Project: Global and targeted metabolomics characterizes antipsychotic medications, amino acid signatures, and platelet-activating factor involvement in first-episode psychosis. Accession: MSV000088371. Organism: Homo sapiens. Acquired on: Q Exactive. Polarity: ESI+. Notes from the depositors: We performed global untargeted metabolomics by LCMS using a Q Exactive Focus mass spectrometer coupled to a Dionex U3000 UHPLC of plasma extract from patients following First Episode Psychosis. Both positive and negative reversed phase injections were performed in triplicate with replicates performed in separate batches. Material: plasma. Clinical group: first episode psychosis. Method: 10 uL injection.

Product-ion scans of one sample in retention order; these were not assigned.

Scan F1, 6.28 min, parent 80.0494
m/z        intensidad
=====================
53.003     26
56.965     100
60.958     2
61.011     2
63.998     12
80.050     19

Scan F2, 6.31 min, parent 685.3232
m/z        intensidad
=====================
73.047     3
91.057     26
91.922     4
302.032    3
482.686    3
593.998    4
685.321    100

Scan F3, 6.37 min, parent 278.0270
m/z        intensidad
=====================
56.965     100
73.991     10
74.975     3
80.948     3
101.933    4
149.024    4
166.018    3
178.185    2
213.985    7
231.995    73
232.999    3
236.071    31
236.093    3
237.076    4
238.071    2
250.006    77
251.009    3
255.010    17
268.020    2
273.022    13

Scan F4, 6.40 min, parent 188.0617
m/z        intensidad
=====================
50.016     6
51.023     3
53.003     7
55.055     2
55.935     19
56.965     100
57.070     62
62.929     7
72.937     6
73.991     13
74.975     8
88.022     8
90.948     7
92.002     5
92.053     7
93.037     14
93.052     2
94.036     7
94.049     4
95.034     9
95.049     5
122.961    2
146.082    3
164.983    6
165.046    6
166.017    3
174.051    9
184.029    3

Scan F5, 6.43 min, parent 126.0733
m/z        intensidad
=====================
56.965     45
62.990     2
71.952     6
75.026     14
79.021     8
81.000     3
84.960     50
93.037     100
94.036     5
95.016     3
102.970    14
111.047    2
120.981    6
126.073    9

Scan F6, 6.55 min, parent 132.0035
m/z        intensidad
=====================
53.003     5
54.006     2
55.935     32
56.965     100
57.070     3
58.074     4
62.929     17
71.929     11
72.937     36
75.026     9
78.997     3
81.001     6
86.096     5
88.022     16
90.903     4
90.948     31
93.037     44
95.016     2
97.008     72
99.003     31
108.958    10
110.120    2
113.964    10
114.091    3
121.966    3
122.019    48
125.961    5
126.073    12

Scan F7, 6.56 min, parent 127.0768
m/z        intensidad
=====================
56.965     51
71.952     6
75.026     14
79.021     8
84.960     49
93.037     100
94.035     10
95.016     6
95.034     7
96.995     2
102.970    12
120.981    6

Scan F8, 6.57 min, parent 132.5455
m/z        intensidad
=====================
53.003     3
55.935     18
56.965     100
57.935     4
59.931     4
62.929     16
72.937     10
72.998     3
74.975     4
78.997     5
79.021     3
81.000     4
86.097     10
88.022     25
90.903     4
90.948     26
93.037     27
94.036     3
95.016     3
97.008     78
99.003     28
105.070    4
108.958    25
113.964    9
120.026    4
121.966    6
122.019    53
126.074    8

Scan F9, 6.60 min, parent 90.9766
m/z        intensidad
=====================
56.965     100
88.023     2

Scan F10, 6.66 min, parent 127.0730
m/z        intensidad
=====================
55.055     4
56.965     54
58.995     2
61.011     3
71.952     5
75.026     16
79.021     9
84.960     46
93.037     100
94.036     10
95.016     5
95.033     4
102.970    12
120.981    6

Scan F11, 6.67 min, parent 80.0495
m/z        intensidad
=====================
53.003     25
56.965     100
57.001     3
58.999     2
60.958     5
62.990     2
63.998     14
74.895     3
80.049     25

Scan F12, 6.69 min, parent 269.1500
m/z        intensidad
=====================
56.965     31
75.026     6
84.960     4
93.037     60
113.094    3
126.073    100
190.021    14
195.014    3
200.042    5
218.052    20
228.037    6
236.061    3
246.047    16
252.941    3
